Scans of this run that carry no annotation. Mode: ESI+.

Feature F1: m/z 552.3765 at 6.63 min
Intense, 50-100%	494.2968
Moderate, 15-50%	493.2509, 534.2980
Faint, 0-15%	522.0320, 492.1990, 240.1181, 535.3899, 520.3806, 544.1500, 523.0401, 465.3289, 414.3015, 334.2100, 517.4437, 383.7629, 502.4276, 450.2895, 516.3001

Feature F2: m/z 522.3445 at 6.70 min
Intense, 50-100%	184.0733
Moderate, 15-50%	185.0770, 186.0778
Faint, 0-15%	104.1068, 504.3352, 124.9999

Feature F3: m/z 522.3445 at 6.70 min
Intense, 50-100%	504.3322, 184.0593
Moderate, 15-50%	185.0722, 186.0580, 503.3737
Faint, 0-15%	502.2989, 486.4114, 125.0243, 485.4058, 457.4477, 468.4370

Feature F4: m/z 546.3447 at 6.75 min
Intense, 50-100%	184.0733
Moderate, 15-50%	104.1068, 185.0769, 186.0778, 546.3457
Faint, 0-15%	105.1101, 528.3364, 527.3354, 125.0001, 106.1105, 258.1096

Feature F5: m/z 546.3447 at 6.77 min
Intense, 50-100%	527.3920, 528.3654
Moderate, 15-50%	184.0790
Faint, 0-15%	185.1027, 186.0749, 529.3818, 526.3906

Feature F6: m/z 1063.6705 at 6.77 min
Intense, 50-100%	184.0733
Moderate, 15-50%	544.3396, 104.1068
Faint, 0-15%	526.3293, 520.3399, 124.9998, 258.1098, 502.3291

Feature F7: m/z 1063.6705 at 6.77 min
Intense, 50-100%	544.3427, 520.3048
Moderate, 15-50%	623.4094, 526.3286
Faint, 0-15%	502.2953, 558.3588, 727.3368, 534.3866, 543.4844, 1004.6112, 542.3577, 1045.6991

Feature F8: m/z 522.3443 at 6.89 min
Intense, 50-100%	504.3373
Moderate, 15-50%	503.3583, 184.0493
Faint, 0-15%	185.0486, 186.0527, 502.3492

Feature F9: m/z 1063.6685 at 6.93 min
Intense, 50-100%	184.0733, 104.1068
Moderate, 15-50%	544.3394, 520.3398
Faint, 0-15%	484.2513, 502.3292, 483.2480, 526.3293, 485.2530, 258.1100, 543.3272, 124.9998, 542.3205, 337.2727, 105.1098, 198.0897

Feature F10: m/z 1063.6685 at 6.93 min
Intense, 50-100%	544.3348, 520.3536
Moderate, 15-50%	623.3984, 647.4553, 543.3448
Faint, 0-15%	502.3293, 526.4041, 542.3405, 558.3969, 534.3488, 484.3143, 1004.6137, 485.3661, 483.2975, 624.5202, 535.4322, 625.5536

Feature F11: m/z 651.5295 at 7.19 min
Intense, 50-100%	219.1743
Moderate, 15-50%	595.2599, 184.0733, 163.1116
Faint, 0-15%	539.1965, 619.4311, 104.1067, 472.2502, 510.0643, 459.4639, 475.2618, 524.1987, 250.3111, 322.7783, 580.5132, 335.4054, 295.0785, 120.9157

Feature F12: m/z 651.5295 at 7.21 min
Intense, 50-100%	595.2578
Moderate, 15-50%	219.1736, 633.4948
Faint, 0-15%	619.4795, 593.5395, 520.3924, 569.3384, 531.4359, 591.3561, 203.2147, 341.1575, 634.4787, 615.5051, 592.7974, 590.1765, 184.1051, 566.3666, 575.5730

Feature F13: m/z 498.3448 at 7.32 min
Intense, 50-100%	480.3091, 184.0348
Moderate, 15-50%	185.0285, 479.3332, 186.0180
Faint, 0-15%	478.3280, 124.9435

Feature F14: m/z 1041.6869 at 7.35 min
Intense, 50-100%	184.0732
Moderate, 15-50%	546.3552, 104.1068
Faint, 0-15%	496.3399, 528.3441, 124.9997, 478.3281

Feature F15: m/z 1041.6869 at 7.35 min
Intense, 50-100%	546.3700, 496.3120
Moderate, 15-50%	599.4562, 528.3720
Faint, 0-15%	478.3337, 560.3952, 729.4534, 510.3717, 982.7391

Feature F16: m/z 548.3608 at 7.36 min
Intense, 50-100%	530.3185
Moderate, 15-50%	529.3398, 184.0167
Faint, 0-15%	185.0166, 186.0244, 528.2994

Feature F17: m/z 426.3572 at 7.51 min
Intense, 50-100%	426.3532, 367.2903
Moderate, 15-50%	265.2517, 283.1878, 297.2030, 269.1727, 311.2228, 255.1681, 247.2418
Faint, 0-15%	241.1319, 325.2226, 157.0558, 227.1282, 167.1325, 195.1737, 181.1648, 177.1680, 149.1230

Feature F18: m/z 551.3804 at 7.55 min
Intense, 50-100%	146.9818, 492.3074, 346.3333
Moderate, 15-50%	551.3812
Faint, 0-15%	368.3148, 104.1069, 508.2514, 317.1833, 111.0162

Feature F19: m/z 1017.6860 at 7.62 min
Intense, 50-100%	184.0734
Moderate, 15-50%	496.3400
Faint, 0-15%	104.1069, 522.3558, 478.3293, 124.9998, 504.3443, 258.1109

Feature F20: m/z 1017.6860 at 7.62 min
Intense, 50-100%	522.3229, 496.3305
Moderate, 15-50%	625.4291, 478.3220
Faint, 0-15%	504.4130, 510.4031, 679.3227, 536.4169, 958.7004, 999.6971

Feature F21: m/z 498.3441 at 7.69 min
Intense, 50-100%	480.3624
Moderate, 15-50%	479.3938, 184.0854
Faint, 0-15%	185.1056, 186.0973, 104.1103, 478.3948, 105.1018

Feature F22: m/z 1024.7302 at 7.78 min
Intense, 50-100%	184.0733, 104.1068, 529.3993, 496.3397
Faint, 0-15%	511.3887, 478.3292, 258.1101, 124.9997, 313.2740, 346.3334

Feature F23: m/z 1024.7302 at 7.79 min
Intense, 50-100%	529.3307, 496.2792
Moderate, 15-50%	632.4424, 599.3662
Faint, 0-15%	478.2695, 511.3224, 543.3515, 510.2954, 965.6542, 528.3939, 497.2988, 1006.8278, 600.4047, 631.5084

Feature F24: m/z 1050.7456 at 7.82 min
Intense, 50-100%	184.0734, 104.1069, 522.3557, 529.3997
Faint, 0-15%	511.3893, 504.3452, 258.1101, 124.9999, 346.3332, 339.2903, 523.3578

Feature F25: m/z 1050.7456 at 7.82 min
Intense, 50-100%	529.3497, 522.3180
Moderate, 15-50%	625.4146, 632.4562, 504.3289, 511.3609
Faint, 0-15%	536.3436, 543.3638, 528.6376, 991.6366, 523.3223, 631.5775, 1032.6079, 626.4399

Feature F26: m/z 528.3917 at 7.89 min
Intense, 50-100%	510.4344
Moderate, 15-50%	184.0850
Faint, 0-15%	511.4304

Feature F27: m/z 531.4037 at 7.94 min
Intense, 50-100%	184.0733
Moderate, 15-50%	104.1068, 185.0770, 186.0778
Faint, 0-15%	105.1101, 470.2626, 531.4005, 513.3930, 167.9795, 348.3392, 124.9999, 390.3082, 106.1106

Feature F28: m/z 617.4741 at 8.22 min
Intense, 50-100%	617.4830
Faint, 0-15%	337.1958, 339.1920, 599.4480, 338.1798, 532.4329, 335.1835

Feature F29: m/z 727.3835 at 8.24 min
Intense, 50-100%	669.3316, 613.2693
Moderate, 15-50%	369.1815
Faint, 0-15%	557.2072, 108.0017, 702.3873, 467.4737, 311.1389, 274.7612, 255.0832, 124.0148

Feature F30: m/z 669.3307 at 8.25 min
Intense, 50-100%	613.2693, 369.1824, 557.2064
Moderate, 15-50%	669.3317, 313.1201, 181.0261
Faint, 0-15%	283.1095, 245.0937, 501.1439, 383.1986, 339.1720, 189.0313, 227.0467, 353.1875, 297.1248, 295.1086, 257.0576, 231.0780

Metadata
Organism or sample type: Homo sapiens
Acquired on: LTQ Velos ETD
Sample: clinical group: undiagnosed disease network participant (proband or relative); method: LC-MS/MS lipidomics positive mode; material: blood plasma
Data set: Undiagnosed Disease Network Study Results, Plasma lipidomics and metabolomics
